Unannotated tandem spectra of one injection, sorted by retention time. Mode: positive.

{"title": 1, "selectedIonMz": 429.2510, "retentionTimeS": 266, "mz_array": [115.8870, 129.0697, 149.0903, 160.1135, 189.1270, 191.0699, 205.1235, 215.1393, 223.1440, 225.0976, 231.0844, 247.1046, 255.1185, 263.1344, 269.1318, 274.1468, 279.1514, 285.1286, 308.1367, 339.1914, 348.9400, 353.1960, 355.1202, 355.1633, 357.1975, 358.6847, 359.1656, 359.1959, 367.2096, 389.7057, 405.1916, 407.1289, 409.2762, 426.2335, 427.2025, 427.2602], "intensity_array": [56, 74, 87, 55, 57, 54, 51, 55, 54, 84, 53, 51, 51, 62, 85, 61, 54, 56, 67, 51, 55, 53, 52, 55, 100, 57, 51, 63, 86, 62, 51, 54, 66, 65, 71, 89]}

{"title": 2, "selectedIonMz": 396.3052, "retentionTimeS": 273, "mz_array": [105.0665, 109.1011, 111.9847, 129.0655, 145.1013, 147.0731, 151.0020, 163.1146, 170.1124, 171.1159, 204.0119, 209.1323, 213.1289, 222.7986, 237.9218, 239.1860, 249.1712, 264.1302, 276.1381, 284.2082, 285.1805, 291.2082, 292.1290, 295.9347, 299.1997, 308.0849, 313.0832, 317.1759, 327.1663, 338.9563, 372.1533, 378.1361, 379.2148, 381.2309, 391.3938, 394.2582], "intensity_array": [40, 35, 41, 38, 39, 34, 35, 43, 40, 37, 35, 39, 35, 38, 46, 43, 38, 39, 40, 36, 37, 39, 43, 49, 40, 47, 38, 53, 35, 37, 39, 36, 39, 40, 37, 100]}

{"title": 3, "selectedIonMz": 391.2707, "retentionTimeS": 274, "mz_array": [127.0384, 141.0722, 147.0778, 147.1166, 149.0161, 149.1014, 169.0910, 176.8227, 186.8921, 188.1049, 223.1729, 229.1574, 264.1753, 273.1791, 284.2150, 307.1736, 313.1217, 315.1995, 316.1581, 317.2031, 321.0747, 329.1021, 339.1356, 339.2419, 340.6804, 346.1872, 350.1311, 350.2094, 352.2123, 353.7342, 356.2016, 359.1602, 371.2167, 379.2397, 389.2345, 389.6668], "intensity_array": [45, 49, 47, 46, 70, 46, 47, 44, 52, 50, 45, 88, 49, 48, 45, 47, 51, 72, 52, 50, 46, 46, 47, 47, 47, 59, 49, 49, 51, 51, 49, 45, 47, 45, 100, 46]}

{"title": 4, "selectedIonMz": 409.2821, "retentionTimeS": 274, "mz_array": [99.0431, 109.1003, 155.0866, 159.1129, 162.9798, 163.0772, 168.9953, 169.0438, 171.0819, 173.1290, 184.0596, 199.0082, 203.9662, 211.0303, 227.0520, 239.0870, 244.9758, 272.1242, 277.2304, 279.1504, 280.1653, 281.1660, 285.1837, 309.1615, 321.1663, 322.1692, 323.1717, 327.2032, 335.1777, 347.6997, 361.2226, 369.1871, 390.1817, 391.2448, 392.2559, 393.2605], "intensity_array": [5, 5, 5, 5, 5, 6, 5, 15, 5, 5, 6, 5, 5, 5, 5, 17, 5, 5, 5, 11, 38, 14, 5, 5, 100, 21, 9, 5, 5, 5, 5, 5, 5, 29, 11, 10]}

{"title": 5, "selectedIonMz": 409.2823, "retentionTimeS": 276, "mz_array": [115.0381, 135.1153, 146.0657, 169.0504, 183.1264, 191.0700, 192.0920, 219.0797, 220.1651, 227.0489, 231.1186, 239.0866, 239.1203, 240.1309, 269.1306, 269.1805, 277.1411, 279.1531, 280.1614, 281.1339, 281.1721, 293.1789, 307.1268, 321.1665, 322.1718, 323.1714, 329.0695, 333.1075, 349.1852, 363.1960, 371.2050, 389.2398, 391.2462, 392.1812, 392.2447, 407.2367], "intensity_array": [8, 9, 8, 22, 8, 8, 9, 10, 8, 8, 9, 17, 8, 8, 21, 9, 9, 26, 51, 10, 14, 13, 8, 100, 11, 10, 8, 9, 8, 8, 9, 8, 16, 8, 17, 16]}

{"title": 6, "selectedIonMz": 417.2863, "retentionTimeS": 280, "mz_array": [105.0640, 119.0853, 134.9507, 149.0211, 159.1149, 181.1570, 189.0855, 191.0942, 199.1423, 204.0452, 216.0992, 225.1239, 227.1352, 252.8279, 281.1269, 307.2597, 313.1828, 315.8985, 327.1182, 339.1442, 339.1894, 341.8779, 349.2069, 355.1930, 356.1917, 356.2181, 357.1978, 361.0928, 365.1814, 375.2721, 377.2681, 379.1764, 382.6841, 399.2194, 415.2048, 415.2455], "intensity_array": [38, 52, 38, 68, 64, 41, 42, 41, 39, 39, 50, 41, 39, 41, 44, 38, 50, 41, 44, 59, 41, 38, 39, 51, 38, 38, 48, 45, 43, 39, 40, 39, 44, 39, 88, 100]}

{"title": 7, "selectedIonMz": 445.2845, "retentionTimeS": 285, "mz_array": [105.0665, 109.0996, 123.0789, 150.0642, 163.1527, 203.1017, 207.1451, 213.1666, 217.1575, 229.1398, 252.2469, 269.1834, 289.1345, 302.1400, 303.9451, 317.1651, 318.1766, 319.1767, 330.1754, 343.1537, 347.1508, 349.6696, 351.2447, 367.9454, 369.9180, 370.0558, 376.1646, 376.2650, 379.1871, 385.2280, 402.4125, 404.1632, 407.3304, 424.2326, 425.3319, 443.2412], "intensity_array": [42, 39, 42, 44, 46, 40, 76, 42, 41, 100, 39, 76, 71, 39, 42, 65, 54, 40, 39, 39, 42, 40, 86, 45, 41, 46, 41, 39, 43, 70, 42, 42, 42, 42, 41, 99]}

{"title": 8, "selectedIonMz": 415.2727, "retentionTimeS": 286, "mz_array": [111.9656, 132.9999, 133.0633, 137.1286, 139.1028, 146.1066, 149.1026, 159.0752, 177.1139, 191.0260, 202.1143, 221.1112, 223.1105, 253.0313, 262.9216, 274.0680, 281.1325, 286.1019, 287.0959, 291.1773, 301.0648, 314.0803, 333.0639, 347.1877, 350.8976, 355.1918, 357.3369, 357.6906, 367.6666, 374.6605, 380.7022, 383.1997, 389.1954, 393.1673, 413.1973, 413.2263], "intensity_array": [17, 17, 100, 17, 19, 16, 19, 16, 16, 16, 19, 16, 18, 17, 19, 17, 20, 18, 17, 17, 17, 19, 22, 16, 20, 29, 18, 18, 18, 17, 20, 18, 17, 19, 24, 21]}

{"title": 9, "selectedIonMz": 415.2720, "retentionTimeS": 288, "mz_array": [95.0880, 115.0764, 131.0695, 133.0634, 159.0875, 164.9240, 171.1117, 179.1085, 182.9324, 191.0368, 211.0560, 214.1175, 218.1348, 221.1405, 237.0747, 239.2186, 248.1255, 250.1046, 257.1854, 268.1591, 270.1182, 270.1411, 281.1338, 287.1360, 288.1318, 301.1010, 301.1439, 331.7137, 334.1941, 337.1368, 357.2057, 379.1461, 388.7239, 391.1764, 397.2858, 413.2574], "intensity_array": [18, 24, 16, 100, 18, 16, 17, 19, 17, 17, 17, 20, 18, 19, 17, 20, 22, 20, 19, 16, 20, 17, 18, 17, 21, 17, 20, 17, 18, 18, 25, 17, 18, 19, 24, 45]}

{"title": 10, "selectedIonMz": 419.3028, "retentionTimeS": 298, "mz_array": [109.0981, 133.0984, 139.0040, 144.9923, 149.0902, 167.0369, 211.0589, 247.1327, 257.1858, 263.1422, 276.1375, 277.1471, 281.0540, 291.3400, 298.1431, 303.1227, 309.0981, 311.1064, 311.9706, 314.1469, 327.2059, 331.1520, 334.1395, 338.2121, 339.1534, 350.8833, 353.0826, 357.1596, 359.1898, 361.1969, 370.1854, 373.1975, 382.1827, 396.2233, 397.2303, 417.2613], "intensity_array": [15, 8, 6, 8, 6, 6, 6, 7, 7, 6, 6, 6, 6, 7, 8, 7, 7, 7, 7, 6, 6, 6, 6, 6, 7, 7, 7, 7, 6, 6, 7, 9, 8, 6, 6, 100]}

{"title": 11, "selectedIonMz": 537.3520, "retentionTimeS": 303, "mz_array": [145.0643, 173.0843, 173.1338, 208.1114, 212.0693, 214.1060, 227.1298, 258.0005, 299.1200, 313.1108, 319.1917, 320.1927, 327.1658, 352.2269, 355.1892, 384.2230, 385.2307, 411.2518, 429.1862, 440.7213, 442.1681, 448.2585, 452.2569, 455.2331, 457.2507, 458.2548, 460.1852, 462.1513, 465.2526, 471.2754, 493.1264, 498.4933, 503.1567, 533.1901, 534.3109, 535.2827], "intensity_array": [36, 42, 37, 37, 41, 44, 43, 37, 37, 37, 78, 51, 45, 38, 66, 100, 83, 44, 36, 42, 46, 46, 51, 39, 78, 55, 37, 37, 36, 60, 37, 66, 41, 37, 80, 69]}

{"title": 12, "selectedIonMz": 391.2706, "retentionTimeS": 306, "mz_array": [99.0827, 105.0693, 109.1010, 135.0482, 142.1569, 163.1475, 177.1695, 185.0897, 185.1331, 189.0970, 198.1611, 199.0895, 201.0263, 204.2164, 217.1632, 223.0123, 239.1234, 257.1843, 263.2365, 275.2356, 276.1874, 278.2220, 283.2025, 285.1795, 294.1190, 310.8295, 330.0486, 332.2362, 345.9686, 373.1528, 374.7644, 375.2506, 381.7475, 389.1942, 389.2298, 389.2752], "intensity_array": [26, 29, 29, 28, 25, 25, 26, 27, 29, 27, 25, 29, 33, 27, 26, 29, 27, 31, 47, 26, 27, 29, 55, 26, 28, 29, 36, 26, 27, 26, 27, 100, 28, 39, 61, 32]}

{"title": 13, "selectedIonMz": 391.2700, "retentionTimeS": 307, "mz_array": [117.0688, 123.1143, 130.1736, 139.1115, 145.0958, 147.0828, 150.0253, 157.0811, 165.0498, 169.0990, 173.1135, 173.1318, 192.0621, 193.1642, 199.1376, 213.1419, 219.1037, 225.1579, 235.1761, 245.1942, 252.1018, 253.1464, 255.0970, 261.3237, 284.1934, 311.2724, 329.9408, 332.1715, 335.1600, 338.1728, 349.1789, 373.2440, 375.2534, 376.2567, 381.7560, 387.1429], "intensity_array": [23, 24, 24, 26, 22, 27, 22, 29, 23, 38, 22, 26, 23, 26, 22, 32, 26, 27, 26, 26, 24, 68, 22, 23, 27, 24, 26, 22, 40, 29, 25, 38, 100, 28, 26, 22]}

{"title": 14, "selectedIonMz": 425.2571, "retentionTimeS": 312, "mz_array": [121.0994, 145.0977, 155.0977, 157.0955, 170.0548, 190.0312, 199.1523, 201.1190, 209.1288, 223.1458, 248.1255, 251.1853, 260.1691, 265.1462, 269.1474, 288.9208, 295.1777, 317.9647, 321.1799, 326.3236, 327.1582, 332.9653, 351.6665, 355.2362, 357.1398, 365.2087, 365.2656, 365.6803, 369.2514, 378.1970, 380.2241, 381.2040, 385.9504, 404.2063, 406.1975, 423.2261], "intensity_array": [50, 48, 46, 45, 55, 48, 53, 44, 46, 44, 53, 63, 48, 50, 48, 54, 50, 46, 48, 58, 50, 44, 58, 46, 92, 100, 47, 53, 49, 50, 64, 64, 52, 50, 51, 100]}

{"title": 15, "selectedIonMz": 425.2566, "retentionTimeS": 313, "mz_array": [109.1029, 119.0710, 158.9946, 161.1122, 187.1068, 193.0806, 193.1193, 211.1486, 223.0952, 227.1445, 257.1825, 265.2498, 277.2000, 277.2365, 278.1187, 281.1507, 282.1360, 285.1360, 286.8998, 288.9218, 296.0742, 317.1382, 332.8600, 365.2093, 379.1691, 383.1559, 385.1493, 397.9285, 400.3620, 404.2183, 404.7627, 422.7326, 423.1483, 423.1960, 423.2491, 423.3057], "intensity_array": [46, 36, 41, 42, 42, 36, 42, 58, 38, 37, 38, 37, 51, 38, 39, 42, 42, 37, 64, 100, 38, 37, 38, 44, 36, 37, 43, 41, 37, 42, 37, 37, 37, 65, 56, 44]}

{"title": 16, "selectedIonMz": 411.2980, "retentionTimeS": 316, "mz_array": [96.0162, 156.0378, 169.0450, 183.0606, 188.0267, 223.1264, 226.1183, 239.1247, 240.1318, 255.1201, 269.1371, 283.1544, 284.1551, 295.1506, 296.1552, 309.1599, 393.2588, 394.2624, 409.2567], "intensity_array": [5, 22, 16, 4, 5, 4, 5, 6, 15, 13, 13, 13, 6, 100, 11, 7, 17, 9, 4]}

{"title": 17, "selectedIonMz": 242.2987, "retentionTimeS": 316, "mz_array": [105.0644, 123.1208, 133.0963, 147.1188, 151.1063, 162.9728, 169.0237, 169.1198, 178.9569, 179.1140, 188.9411, 197.0224, 200.1215, 201.0489, 202.0322, 214.1265, 216.0355], "intensity_array": [14, 17, 12, 17, 12, 100, 19, 26, 12, 12, 14, 13, 13, 13, 13, 14, 19]}

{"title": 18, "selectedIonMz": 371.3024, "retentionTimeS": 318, "mz_array": [109.0984, 123.0787, 131.0860, 133.1007, 150.1005, 164.1479, 166.1353, 167.1373, 169.1252, 172.0985, 181.9539, 188.8807, 199.1512, 201.1278, 215.1336, 215.9153, 223.0627, 229.1445, 243.1575, 251.2359, 256.2101, 261.2261, 272.0681, 277.2181, 279.2354, 285.1094, 287.2170, 292.0505, 293.2456, 301.1405, 303.0604, 312.9382, 313.2164, 323.2284, 351.2550, 353.2641], "intensity_array": [11, 11, 9, 11, 9, 9, 10, 10, 25, 9, 9, 10, 8, 10, 9, 9, 10, 42, 100, 9, 10, 9, 12, 9, 31, 8, 8, 11, 11, 9, 8, 8, 9, 9, 11, 24]}

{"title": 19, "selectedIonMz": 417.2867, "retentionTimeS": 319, "mz_array": [125.0495, 155.0814, 165.1261, 168.1164, 182.1015, 188.0883, 198.1384, 202.1395, 205.1245, 211.0589, 211.1369, 222.1318, 240.0967, 255.1216, 256.1176, 263.0988, 277.1477, 307.2812, 314.6587, 322.0771, 325.1347, 326.1655, 332.1561, 333.1682, 343.6915, 352.6602, 355.2191, 355.7054, 357.1917, 366.2402, 373.2014, 376.1987, 380.2863, 381.2067, 407.7596, 415.2434], "intensity_array": [16, 15, 16, 16, 20, 15, 14, 17, 16, 14, 15, 16, 20, 15, 14, 14, 15, 15, 18, 14, 15, 16, 17, 15, 19, 15, 22, 16, 16, 17, 15, 23, 16, 16, 18, 100]}

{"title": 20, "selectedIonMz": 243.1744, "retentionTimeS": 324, "mz_array": [91.0502, 100.9656, 120.0830, 122.1089, 123.1143, 125.0226, 131.0006, 133.0961, 136.0560, 137.0374, 148.9929, 151.1385, 152.0525, 152.1139, 156.0917, 162.9698, 163.1548, 163.9811, 165.9848, 166.9904, 169.1197, 178.9751, 182.0906, 186.0573, 204.1079, 205.1100, 209.0136, 211.0603, 213.0829, 214.1191, 215.1174, 216.1198, 225.1122, 226.1556, 229.0761, 231.0456], "intensity_array": [16, 15, 15, 19, 36, 15, 58, 36, 23, 18, 16, 22, 25, 15, 20, 24, 18, 21, 17, 22, 100, 18, 22, 17, 19, 21, 17, 45, 20, 18, 17, 16, 20, 25, 28, 18]}

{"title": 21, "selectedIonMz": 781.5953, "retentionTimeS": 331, "mz_array": [393.2603, 394.2628, 395.2711, 411.2687], "intensity_array": [100, 36, 5, 12]}

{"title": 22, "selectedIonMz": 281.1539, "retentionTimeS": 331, "mz_array": [109.0634, 111.1183, 133.0340, 139.1119, 141.0506, 141.1310, 142.0594, 149.0950, 151.1410, 162.0685, 170.0314, 171.0295, 173.1312, 178.0896, 180.9858, 182.1014, 195.1186, 203.1083, 204.9505, 206.0033, 206.0490, 207.1160, 207.1704, 214.1211, 223.1513, 224.1220, 231.0003, 232.1300, 240.9877, 241.1524, 249.1611, 267.1397, 270.0604, 279.1170, 279.1912, 279.2278], "intensity_array": [30, 30, 29, 34, 32, 36, 29, 29, 32, 34, 32, 30, 32, 31, 34, 32, 30, 32, 30, 39, 37, 39, 30, 48, 38, 32, 36, 33, 48, 32, 40, 30, 30, 30, 87, 100]}

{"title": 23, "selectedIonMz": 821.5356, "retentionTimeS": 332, "mz_array": [169.0430, 183.0615, 211.1339, 217.0791, 217.1276, 225.0701, 229.0842, 231.0910, 243.1004, 245.1560, 254.1052, 263.1254, 263.2019, 269.1376, 281.1337, 346.1754, 365.1742, 371.1508, 393.2577, 394.2552, 395.1581, 411.2709, 412.2729, 433.2515, 434.2627, 435.2340, 435.2735, 436.2738, 437.2346, 483.2315, 498.2838, 545.2858, 601.2285, 712.3287, 819.4531, 819.5646], "intensity_array": [9, 8, 6, 11, 8, 6, 6, 6, 6, 7, 7, 6, 6, 11, 72, 8, 7, 7, 16, 6, 7, 100, 23, 23, 7, 10, 30, 6, 10, 10, 6, 6, 6, 6, 18, 6]}

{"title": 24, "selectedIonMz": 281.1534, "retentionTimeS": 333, "mz_array": [96.0861, 111.0780, 135.1134, 145.0111, 151.1431, 157.9870, 162.9725, 177.1344, 178.9642, 179.1800, 180.1110, 189.0717, 192.1478, 204.1275, 205.1110, 205.1639, 206.0829, 211.0668, 211.1480, 214.1199, 224.1305, 226.1283, 227.0349, 228.0088, 230.1204, 238.0876, 239.0272, 240.1146, 244.1221, 253.1222, 260.1429, 261.1496, 279.1175, 279.1599, 279.1917, 279.2290], "intensity_array": [25, 26, 31, 24, 45, 25, 28, 33, 32, 25, 28, 29, 25, 30, 30, 27, 28, 60, 30, 30, 24, 27, 39, 28, 25, 35, 26, 25, 25, 56, 30, 43, 25, 28, 31, 100]}

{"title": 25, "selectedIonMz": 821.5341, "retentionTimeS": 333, "mz_array": [137.0113, 169.0449, 177.0973, 200.0842, 218.0961, 223.0532, 225.0691, 229.0768, 266.1528, 269.1397, 280.1465, 281.1324, 282.1384, 283.1390, 287.1555, 289.1286, 291.1186, 307.1522, 341.2044, 393.2611, 402.2592, 411.2699, 412.2740, 413.2610, 417.2594, 430.8937, 431.2254, 433.2537, 434.0020, 434.2599, 435.2693, 436.2758, 437.2797, 438.2832, 490.1814, 819.4656], "intensity_array": [6, 11, 6, 7, 6, 6, 8, 9, 7, 9, 6, 89, 13, 6, 6, 8, 6, 8, 16, 14, 6, 100, 34, 11, 10, 6, 10, 51, 7, 8, 52, 20, 9, 7, 7, 10]}

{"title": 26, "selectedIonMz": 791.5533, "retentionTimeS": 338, "mz_array": [132.9882, 146.9799, 191.0781, 203.0347, 251.1349, 259.0884, 281.1809, 321.1466, 325.2173, 335.1882, 361.1997, 375.1765, 390.2637, 393.2586, 394.1185, 394.2597, 404.2669, 407.2399, 420.6892, 421.2320, 421.3042, 422.2364, 423.2352, 424.1786, 431.2129, 451.2329, 533.2785, 598.8740, 685.3444, 720.4049], "intensity_array": [5, 7, 4, 4, 5, 4, 4, 12, 6, 5, 4, 4, 7, 55, 4, 11, 4, 9, 5, 100, 6, 16, 9, 4, 5, 5, 4, 4, 5, 5]}

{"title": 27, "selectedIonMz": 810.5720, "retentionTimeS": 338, "mz_array": [146.9810, 321.1424, 322.1467, 411.2679, 421.2305, 422.2336, 423.2365], "intensity_array": [4, 21, 6, 5, 100, 34, 8]}

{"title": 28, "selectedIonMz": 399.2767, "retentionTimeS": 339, "mz_array": [98.9799, 105.0683, 109.1050, 123.8947, 127.0403, 129.0673, 143.0074, 189.1295, 190.9981, 194.0525, 199.0713, 200.0744, 213.1603, 225.0889, 232.1330, 243.0933, 253.2524, 255.1345, 263.1825, 273.1095, 278.1219, 295.1673, 299.1591, 300.1627, 320.2507, 320.7032, 321.6805, 322.8990, 328.1813, 335.9499, 339.1752, 339.2265, 379.2659, 381.3131, 389.2221, 397.2943], "intensity_array": [7, 5, 6, 5, 7, 6, 6, 6, 7, 6, 71, 10, 6, 11, 8, 12, 6, 6, 8, 6, 9, 6, 100, 18, 6, 7, 6, 5, 7, 9, 6, 10, 6, 8, 9, 9]}

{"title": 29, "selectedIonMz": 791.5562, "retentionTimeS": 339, "mz_array": [113.0569, 177.0950, 187.1359, 207.1045, 221.0486, 231.1273, 237.1450, 259.2068, 278.1618, 278.9158, 293.1329, 295.2255, 317.1382, 319.1404, 321.1424, 329.1592, 331.1772, 344.1674, 360.6736, 362.6531, 363.1840, 393.2591, 394.2643, 394.3326, 395.2728, 403.8661, 421.2289, 422.2331, 425.0559, 471.2228, 503.2811, 517.2314, 600.8137, 683.7920, 789.3831, 789.4934], "intensity_array": [7, 6, 7, 6, 6, 6, 5, 5, 6, 5, 6, 6, 7, 7, 6, 6, 7, 6, 6, 6, 6, 43, 14, 6, 10, 6, 100, 26, 6, 6, 6, 5, 6, 6, 7, 6]}

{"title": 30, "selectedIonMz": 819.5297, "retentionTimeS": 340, "mz_array": [321.1422, 421.2311, 422.2341, 423.2355], "intensity_array": [11, 100, 20, 5]}

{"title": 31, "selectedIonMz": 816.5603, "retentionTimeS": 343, "mz_array": [146.9782, 321.1414, 417.2621, 421.2316, 422.2347], "intensity_array": [4, 13, 7, 100, 27]}

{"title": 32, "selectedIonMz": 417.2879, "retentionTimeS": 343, "mz_array": [73.9907, 133.0616, 146.9797, 159.1126, 173.1313, 185.0868, 202.0206, 211.8228, 221.0518, 227.1308, 230.1994, 254.1402, 259.0787, 262.1987, 263.1841, 263.2310, 281.2461, 287.1610, 295.3042, 297.1506, 299.6983, 333.1311, 334.1309, 337.1075, 338.2742, 350.7527, 355.1870, 355.2175, 355.2808, 357.1783, 361.2371, 366.3315, 375.2085, 380.2008, 387.9080, 415.2447], "intensity_array": [5, 6, 5, 5, 6, 5, 5, 5, 11, 6, 5, 5, 5, 6, 6, 5, 7, 5, 5, 5, 5, 16, 9, 12, 5, 5, 5, 8, 16, 5, 5, 5, 6, 5, 5, 100]}

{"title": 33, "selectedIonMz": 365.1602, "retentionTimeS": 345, "mz_array": [72.9195, 97.0623, 103.0017, 105.0683, 109.0946, 119.0840, 147.0727, 155.0615, 158.9626, 189.0913, 197.1227, 205.0817, 239.2554, 247.1638, 256.1812, 261.0656, 266.9902, 270.0363, 283.3375, 285.1428, 286.3043, 287.1223, 289.1403, 299.2437, 299.9878, 300.1844, 307.2301, 321.0670, 321.2028, 327.7021, 342.1251, 362.2307, 363.1645, 363.2180, 363.2436, 363.3017], "intensity_array": [38, 32, 33, 61, 32, 31, 33, 32, 34, 50, 34, 30, 32, 30, 30, 31, 39, 30, 38, 30, 100, 31, 37, 34, 34, 30, 52, 37, 30, 38, 36, 43, 30, 37, 78, 32]}

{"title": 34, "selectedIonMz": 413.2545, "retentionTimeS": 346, "mz_array": [93.0706, 107.0504, 124.9887, 136.0607, 143.0852, 149.0954, 151.0750, 156.0346, 158.9494, 169.0441, 175.1536, 179.0726, 188.0282, 199.0303, 215.1409, 235.1479, 249.0480, 253.1132, 255.1501, 272.1497, 273.1435, 275.1064, 277.1835, 281.1306, 289.1495, 303.2300, 326.1618, 330.1820, 333.1253, 338.0839, 369.1979, 371.1642, 372.1562, 388.2099, 409.2760, 411.2704], "intensity_array": [35, 34, 31, 46, 71, 36, 32, 37, 32, 32, 31, 40, 59, 30, 32, 30, 38, 29, 33, 38, 35, 31, 35, 51, 30, 30, 38, 39, 86, 35, 30, 46, 32, 33, 34, 100]}

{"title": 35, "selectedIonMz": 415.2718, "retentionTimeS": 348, "mz_array": [179.0260, 183.1129, 201.1222, 214.0973, 221.1541, 249.1080, 263.1603, 272.1864, 282.1465, 283.8473, 288.1151, 290.1253, 297.1269, 297.1578, 299.1063, 304.1044, 310.9944, 313.2271, 317.2048, 333.1264, 335.2176, 355.1852, 356.1938, 356.6823, 357.7017, 366.1955, 367.2353, 368.2964, 371.1616, 392.1812, 393.2776, 395.2813, 397.2280, 405.7088, 412.2747, 413.2629], "intensity_array": [54, 50, 75, 55, 66, 78, 50, 57, 53, 59, 51, 50, 55, 61, 85, 58, 50, 50, 78, 100, 76, 74, 50, 50, 56, 56, 56, 51, 90, 52, 53, 61, 51, 53, 86, 66]}

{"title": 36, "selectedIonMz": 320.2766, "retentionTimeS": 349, "mz_array": [149.0961, 151.0065, 151.1166, 159.0825, 162.9695, 174.0544, 175.1089, 185.1317, 186.1390, 189.0886, 199.9552, 203.0858, 203.1425, 206.0548, 209.1923, 215.0622, 219.0353, 221.0192, 230.0304, 235.1450, 240.9840, 249.1613, 250.1141, 262.1409, 263.1892, 268.1200, 281.1707, 283.1601, 283.7063, 287.1259, 293.9242, 296.1772, 297.0410, 318.1494, 318.2129, 318.6608], "intensity_array": [47, 34, 44, 53, 67, 37, 36, 34, 52, 43, 33, 38, 40, 42, 52, 37, 35, 39, 37, 44, 100, 40, 36, 44, 37, 37, 36, 35, 37, 35, 39, 37, 35, 45, 42, 35]}

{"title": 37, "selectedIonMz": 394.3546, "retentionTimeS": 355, "mz_array": [93.0630, 105.0619, 126.9394, 164.0510, 164.1172, 177.0606, 183.1182, 189.1216, 195.0936, 231.1425, 231.9845, 255.1724, 260.0824, 271.0950, 277.1789, 285.2225, 289.1224, 294.1425, 297.1403, 303.2337, 307.1555, 315.1495, 315.9697, 332.8854, 335.2055, 335.2586, 351.2462, 357.1933, 364.2842, 365.2917, 366.3048, 375.2546, 377.2646, 379.2818, 384.1188, 391.2486], "intensity_array": [25, 21, 23, 24, 25, 23, 22, 25, 22, 22, 25, 21, 21, 21, 30, 44, 23, 24, 25, 77, 25, 29, 25, 22, 25, 21, 25, 22, 100, 38, 21, 31, 46, 22, 26, 37]}

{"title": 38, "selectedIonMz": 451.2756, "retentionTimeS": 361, "mz_array": [107.0875, 178.0899, 193.0863, 195.1022, 197.1201, 211.0937, 219.1385, 224.1312, 241.1373, 243.0728, 276.1013, 285.1475, 291.0821, 294.9250, 301.1383, 320.2297, 329.1055, 331.1864, 332.9729, 339.1500, 366.1490, 367.1552, 391.2232, 392.2300, 395.2101, 405.1717, 407.2127, 408.2152, 413.1591, 414.7464, 419.2497, 428.7493, 430.1847, 435.0031, 448.9446, 449.2821], "intensity_array": [46, 42, 88, 46, 52, 45, 47, 44, 47, 43, 47, 44, 53, 53, 62, 44, 46, 60, 44, 61, 49, 49, 96, 43, 54, 92, 82, 66, 49, 43, 84, 44, 44, 54, 56, 100]}

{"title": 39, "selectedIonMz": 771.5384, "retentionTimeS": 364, "mz_array": [187.1477, 189.0858, 215.1292, 226.9436, 235.1723, 241.1247, 263.1456, 278.1187, 287.1224, 303.2058, 311.2222, 341.8564, 349.2261, 381.2010, 394.2686, 399.2598, 417.1979, 423.2157, 430.8492, 437.1890, 443.0262, 453.3280, 473.2342, 503.2635, 507.2720, 540.8057, 584.7408, 587.2896, 644.4108, 647.7649, 656.8640, 709.2885, 712.7593, 767.5387, 767.8837, 768.5260], "intensity_array": [70, 65, 71, 100, 72, 72, 83, 70, 84, 77, 70, 72, 83, 70, 74, 65, 81, 97, 74, 67, 72, 71, 68, 83, 70, 70, 68, 77, 74, 78, 78, 71, 70, 81, 83, 96]}

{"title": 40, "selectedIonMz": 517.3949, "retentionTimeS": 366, "mz_array": [119.0907, 127.0697, 130.0530, 137.0936, 141.0931, 149.0588, 159.1228, 163.0686, 163.1169, 171.0792, 182.1070, 189.0642, 239.9150, 252.1803, 253.1072, 295.1644, 297.1393, 311.2156, 331.1560, 337.1956, 342.1844, 350.2054, 374.1867, 379.2046, 404.2742, 405.2752, 427.0162, 439.1476, 441.3317, 451.2502, 459.2977, 463.2603, 496.2829, 508.2996, 515.2944, 515.3318], "intensity_array": [14, 13, 14, 13, 14, 14, 15, 14, 14, 13, 14, 14, 13, 13, 13, 13, 14, 16, 14, 14, 24, 16, 15, 14, 100, 45, 18, 13, 13, 18, 15, 13, 14, 14, 27, 31]}

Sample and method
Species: Cyanobacteria
MS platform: maXis
Preparation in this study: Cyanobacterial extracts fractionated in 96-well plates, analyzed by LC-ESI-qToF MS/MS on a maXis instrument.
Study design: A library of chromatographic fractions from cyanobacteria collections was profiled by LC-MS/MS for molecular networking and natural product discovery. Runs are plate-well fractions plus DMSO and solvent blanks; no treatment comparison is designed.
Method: LC-ESI-qToF MS/MS, maXis
Project: Cyanobacteria
